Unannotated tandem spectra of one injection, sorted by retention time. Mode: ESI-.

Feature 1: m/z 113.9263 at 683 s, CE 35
**HIGH (>40%)** 97.931 113.926
**LOW (<10%)** 51.162 57.389 57.560 81.545 86.811 88.611 99.333 102.765

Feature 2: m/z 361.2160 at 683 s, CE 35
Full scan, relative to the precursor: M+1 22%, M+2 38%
**HIGH (>40%)** 270.996 286.021
**MID (10-40%)** 53.986 61.988 67.948 148.806 148.815 177.932 249.223 250.862 266.328 269.000 270.006 272.005 287.029 305.772 317.041 330.030

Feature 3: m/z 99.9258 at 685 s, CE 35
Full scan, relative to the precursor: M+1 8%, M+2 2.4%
**HIGH (>40%)** 99.925
**MID (10-40%)** 52.626 56.587 59.246 66.156 68.716 80.537 91.060 94.915

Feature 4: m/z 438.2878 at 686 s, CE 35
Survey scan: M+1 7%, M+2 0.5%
**HIGH (>40%)** 438.288
**MID (10-40%)** 78.959 140.011 196.037 241.244
**LOW (<10%)** 80.963 122.001 141.014 142.015 152.995 154.999 197.041 198.042 238.225 239.238 240.241 376.233 377.236

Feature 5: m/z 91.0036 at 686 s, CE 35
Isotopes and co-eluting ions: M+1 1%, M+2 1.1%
**HIGH (>40%)** 50.583 74.725 78.091 79.087 81.236

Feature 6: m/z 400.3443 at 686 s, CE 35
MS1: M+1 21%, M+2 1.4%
**HIGH (>40%)** 53.038 60.065 79.036 94.043 97.931 100.933 114.933 150.054 186.138 352.933

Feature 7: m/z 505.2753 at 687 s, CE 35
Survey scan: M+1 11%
**HIGH (>40%)** 437.285
**MID (10-40%)** 78.959 140.011 196.037 240.241
**LOW (<10%)** 100.933 122.001 130.944 141.014 152.995 197.041 239.237 307.263 308.267 376.233 436.282 505.273

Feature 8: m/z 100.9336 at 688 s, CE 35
**HIGH (>40%)** 59.872 75.844 78.022 83.930 100.933

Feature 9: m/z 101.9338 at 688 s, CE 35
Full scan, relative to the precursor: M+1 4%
**HIGH (>40%)** 59.004 59.223 61.779 67.620 75.030 95.074

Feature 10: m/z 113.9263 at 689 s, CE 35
**HIGH (>40%)** 97.931 113.926
**LOW (<10%)** 50.645 53.742 53.968 54.494 57.584 58.857 58.871 61.229 76.258 77.440 100.622

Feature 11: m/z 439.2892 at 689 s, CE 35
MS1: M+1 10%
**HIGH (>40%)** 439.291
**MID (10-40%)** 78.959 80.963 140.011 198.042 240.241
**LOW (<10%)** 141.014 142.015 152.995 154.999 196.037 197.041 199.045 239.238 241.244 242.247 377.234 378.241

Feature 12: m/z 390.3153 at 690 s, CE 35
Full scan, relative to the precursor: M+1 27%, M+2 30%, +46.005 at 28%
**HIGH (>40%)** 128.962 154.962 240.966 275.868 293.001 317.986 335.110 339.043

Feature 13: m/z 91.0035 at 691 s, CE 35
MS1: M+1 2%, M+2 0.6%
**HIGH (>40%)** 53.481 53.828 53.876 57.511 61.500 63.379 68.480 68.818 70.897 83.011

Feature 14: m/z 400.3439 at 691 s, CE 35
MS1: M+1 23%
**HIGH (>40%)** 74.107 90.966 146.961 200.138 348.283

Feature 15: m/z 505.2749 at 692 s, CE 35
**HIGH (>40%)** 308.267 437.285
**MID (10-40%)** 78.959 140.011 196.037 307.263
**LOW (<10%)** 141.014 152.995 197.041 214.048 239.237 240.241 376.233 436.282 505.275

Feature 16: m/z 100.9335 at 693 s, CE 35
**HIGH (>40%)** 100.933
**MID (10-40%)** 54.332 59.742 59.756 65.889 78.090 97.617

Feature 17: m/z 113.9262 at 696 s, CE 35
**HIGH (>40%)** 97.931 113.926
**LOW (<10%)** 69.925 77.980

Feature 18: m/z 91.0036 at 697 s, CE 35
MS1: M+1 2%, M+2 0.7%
**HIGH (>40%)** 50.596 52.167 56.643 59.868 68.742 73.172 73.720 76.024 82.723 83.236

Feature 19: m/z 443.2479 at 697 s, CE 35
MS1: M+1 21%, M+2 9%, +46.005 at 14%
**HIGH (>40%)** 359.153 427.215
**MID (10-40%)** 443.246
**LOW (<10%)** 159.084

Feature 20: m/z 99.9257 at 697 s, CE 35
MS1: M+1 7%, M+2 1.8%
**HIGH (>40%)** 99.925
**LOW (<10%)** 50.880 54.332 62.063 68.046 69.316 73.731 97.747

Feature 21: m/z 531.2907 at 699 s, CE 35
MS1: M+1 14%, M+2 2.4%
**HIGH (>40%)** 463.301
**MID (10-40%)** 78.959 140.011 196.037
**LOW (<10%)** 152.995 197.041 265.253 266.256 402.249 462.298 531.289

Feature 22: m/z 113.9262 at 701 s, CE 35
**HIGH (>40%)** 97.931 113.926
**LOW (<10%)** 54.056 60.035

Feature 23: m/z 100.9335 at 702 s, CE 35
**HIGH (>40%)** 100.933
**MID (10-40%)** 56.014 72.015 88.111

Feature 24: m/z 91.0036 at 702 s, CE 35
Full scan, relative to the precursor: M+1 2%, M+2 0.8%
**HIGH (>40%)** 52.810 53.346 57.922 59.522 66.403 67.087 68.535 76.170 88.607

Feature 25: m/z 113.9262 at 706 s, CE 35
**HIGH (>40%)** 97.931 113.926
**LOW (<10%)** 50.538 50.726 63.717 87.134

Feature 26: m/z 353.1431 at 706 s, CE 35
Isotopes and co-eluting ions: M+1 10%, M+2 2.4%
**HIGH (>40%)** 116.928 307.263 353.141
**MID (10-40%)** 84.938 99.925 100.933
**LOW (<10%)** 63.028 96.960 148.949 183.011 227.165 240.149 293.027 307.242 307.293 309.152 335.131 335.295

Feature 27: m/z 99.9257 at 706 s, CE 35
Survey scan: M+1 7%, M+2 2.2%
**HIGH (>40%)** 99.925
**LOW (<10%)** 52.996 73.962 83.021 83.938 85.924

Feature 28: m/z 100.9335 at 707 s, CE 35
**HIGH (>40%)** 83.930 100.933
**MID (10-40%)** 55.954

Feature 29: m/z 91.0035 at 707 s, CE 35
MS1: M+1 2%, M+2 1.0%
**HIGH (>40%)** 52.821 53.900 57.705 61.446 63.917 86.644

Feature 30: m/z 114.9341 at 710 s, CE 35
**HIGH (>40%)** 97.931 114.934
**LOW (<10%)** 61.885 64.036

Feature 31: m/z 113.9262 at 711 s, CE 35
**HIGH (>40%)** 97.931 113.926
**LOW (<10%)** 53.085 56.420 56.735 63.764 69.360 74.204 77.618 93.708

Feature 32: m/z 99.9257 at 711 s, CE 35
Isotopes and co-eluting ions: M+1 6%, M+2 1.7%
**HIGH (>40%)** 99.925
**LOW (<10%)** 55.048 55.282 65.437 72.296 75.552 76.313 76.735 79.027

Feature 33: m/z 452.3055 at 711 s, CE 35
**HIGH (>40%)** 255.232 452.304
**MID (10-40%)** 78.959 140.011 196.037
**LOW (<10%)** 80.963 100.933 141.014 142.015 152.995 197.041 198.042 253.253 254.256 255.259 284.266 391.251 407.188

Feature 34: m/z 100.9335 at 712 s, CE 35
**HIGH (>40%)** 54.034 84.063 100.933

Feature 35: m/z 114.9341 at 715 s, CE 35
**HIGH (>40%)** 97.931 114.934
**LOW (<10%)** 52.470 54.166 54.257 58.411 63.083 69.181 89.350 93.431 100.486

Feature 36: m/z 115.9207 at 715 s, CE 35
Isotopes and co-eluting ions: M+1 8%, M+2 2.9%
**HIGH (>40%)** 99.925 115.920
**LOW (<10%)** 83.930

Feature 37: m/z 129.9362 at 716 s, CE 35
**HIGH (>40%)** 61.988
**MID (10-40%)** 97.931
**LOW (<10%)** 50.974 98.939

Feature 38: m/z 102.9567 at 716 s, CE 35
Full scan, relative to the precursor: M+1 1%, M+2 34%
**HIGH (>40%)** 50.023 51.194 51.779 71.265 74.961

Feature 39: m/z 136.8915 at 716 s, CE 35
**HIGH (>40%)** 136.891
**MID (10-40%)** 93.034 99.925
**LOW (<10%)** 75.997 76.991 131.878

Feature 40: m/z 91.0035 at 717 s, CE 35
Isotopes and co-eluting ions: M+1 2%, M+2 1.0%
**HIGH (>40%)** 50.392 53.670 54.179 61.027 85.230 85.375

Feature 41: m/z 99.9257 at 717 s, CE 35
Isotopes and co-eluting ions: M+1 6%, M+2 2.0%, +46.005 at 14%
**HIGH (>40%)** 99.925
**LOW (<10%)** 50.785 54.457 65.909 74.469 80.951 87.502

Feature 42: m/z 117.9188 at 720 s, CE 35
**HIGH (>40%)** 99.925 100.925
**MID (10-40%)** 101.924 117.919
**LOW (<10%)** 66.953 97.127 101.929

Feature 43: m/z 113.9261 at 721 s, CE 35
**HIGH (>40%)** 97.931 113.926
**LOW (<10%)** 53.117 58.796 63.709 67.594 68.675 81.717 105.602 105.724

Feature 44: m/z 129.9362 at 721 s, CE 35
**HIGH (>40%)** 61.988
**LOW (<10%)** 52.253 52.574 62.246 67.281 72.170 74.221 75.807 79.531 88.005 97.931 122.292

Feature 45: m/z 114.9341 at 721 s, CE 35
**HIGH (>40%)** 97.931 114.933
**LOW (<10%)** 52.872 57.175 59.433 69.486 75.545 85.123 93.465 98.198 100.668

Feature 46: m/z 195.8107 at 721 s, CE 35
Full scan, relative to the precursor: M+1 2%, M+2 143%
**HIGH (>40%)** 160.841
**MID (10-40%)** 195.810
**LOW (<10%)** 57.958 71.093 79.957 105.929 110.975 115.841 150.063 158.846 161.974 164.835

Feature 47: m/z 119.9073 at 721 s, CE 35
**HIGH (>40%)** 61.988
**MID (10-40%)** 53.292 57.010 64.671 67.026 67.746 72.527 73.816 77.405 81.778 106.546

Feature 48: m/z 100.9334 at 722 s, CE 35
**HIGH (>40%)** 100.933
**MID (10-40%)** 70.016

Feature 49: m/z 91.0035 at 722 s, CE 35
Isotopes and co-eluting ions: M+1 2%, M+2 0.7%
**HIGH (>40%)** 50.913 53.752 58.565 59.447 62.678 64.058 67.703 77.755 86.932

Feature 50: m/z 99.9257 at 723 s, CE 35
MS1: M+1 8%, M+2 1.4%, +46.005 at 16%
**HIGH (>40%)** 99.925
**LOW (<10%)** 53.665 66.556 67.363 70.540 88.157

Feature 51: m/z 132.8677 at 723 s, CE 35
**HIGH (>40%)** 100.933 115.920
**MID (10-40%)** 99.925 102.932 132.867
**LOW (<10%)** 83.930 97.931 101.924 102.937

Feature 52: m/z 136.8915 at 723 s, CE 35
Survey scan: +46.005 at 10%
**HIGH (>40%)** 136.891
**MID (10-40%)** 99.925
**LOW (<10%)** 58.940 93.034

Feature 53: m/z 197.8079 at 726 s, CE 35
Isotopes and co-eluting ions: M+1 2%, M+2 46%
**HIGH (>40%)** 162.838 197.807
**MID (10-40%)** 160.841
**LOW (<10%)** 61.988 68.995 91.912 103.976 129.975

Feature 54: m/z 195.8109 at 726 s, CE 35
**HIGH (>40%)** 160.841
**MID (10-40%)** 195.810
**LOW (<10%)** 110.975 158.846 164.836

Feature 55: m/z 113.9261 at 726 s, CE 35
**HIGH (>40%)** 97.931 113.926
**LOW (<10%)** 52.699 52.724 55.581 56.560 57.053 66.430 66.772 69.366 79.719 80.423 94.512

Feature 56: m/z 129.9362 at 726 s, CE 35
**HIGH (>40%)** 61.988
**LOW (<10%)** 51.939 85.082 97.931

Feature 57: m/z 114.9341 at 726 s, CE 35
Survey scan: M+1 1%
**HIGH (>40%)** 97.931 114.934
**LOW (<10%)** 56.900 58.951

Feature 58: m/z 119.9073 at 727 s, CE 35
**HIGH (>40%)** 61.988
**MID (10-40%)** 100.071 101.861 102.925 118.112

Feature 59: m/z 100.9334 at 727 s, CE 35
**HIGH (>40%)** 65.965 100.933

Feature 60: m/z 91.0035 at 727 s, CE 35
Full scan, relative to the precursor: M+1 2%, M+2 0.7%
**HIGH (>40%)** 50.431 50.632 58.875 59.268 65.149 70.122

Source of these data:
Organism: Homo sapiens
Instrument: Thermo Fusion Tribrid Orbitrap
This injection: treatment: none (non-IBD control); material: colon biopsy; clinical group: non-IBD control; factor: Control; sample source: Biopsy
Data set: Assessment of the effects of Faecal microbiota transplantation with anti-inflammatory diet (FMT-AID) on mucosal metabolome in patients with ulcerative colitis.
Repository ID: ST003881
